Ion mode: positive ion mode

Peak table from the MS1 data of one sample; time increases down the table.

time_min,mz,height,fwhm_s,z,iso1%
4.46,441.169,5.9e1,4,-,-
4.52,741.201,6.5e1,4,1,31
4.54,441.107,5.9e1,4,-,-
4.54,189.126,3.5e1,4,-,-
4.55,225.146,1.2e2,3,1,15
4.55,141.960,8.3e1,115,1,17
4.55,208.143,3.3e1,2,-,-
4.56,165.126,5.1e1,3,-,-
4.57,575.153,3.8e1,5,-,-
4.58,528.042,8.9e1,3,-,-
4.58,154.988,4.2e1,16,-,-
4.59,632.065,9.0e1,5,1,39
4.59,674.095,6.5e1,5,-,-
4.59,287.050,3.9e1,2,-,-
4.63,111.982,3.5e1,8,-,-
4.64,520.178,5.1e1,3,-,-
4.65,311.127,5.2e1,3,-,-
4.65,341.136,4.7e1,3,-,-
4.66,182.973,3.1e1,8,-,-
4.68,219.099,8.7e1,4,-,-
4.71,512.190,4.7e1,6,1,28
4.71,111.980,3.7e1,6,-,-
4.73,128.952,7.2e1,56,-,-
4.74,237.112,6.3e1,4,-,-
4.74,154.988,3.8e1,4,-,-
4.77,325.103,3.8e1,5,-,-
4.78,450.187,1.1e2,3,-,-
4.78,464.202,5.7e1,5,-,-
4.78,102.013,5.3e1,38,-,-
4.78,257.098,5.0e1,3,-,-
4.79,472.054,6.9e1,3,1,50
4.79,155.069,6.6e1,3,-,-
4.79,458.098,3.1e1,5,-,-
4.79,457.100,9.9e1,5,-,-
4.81,186.957,7.7e1,50,-,-
4.83,110.018,4.0e1,36,-,-
4.85,130.969,6.2e1,4,-,-
4.86,619.052,6.9e1,3,-,-
4.86,439.999,3.9e1,3,-,-
4.87,379.035,1.3e2,3,-,-
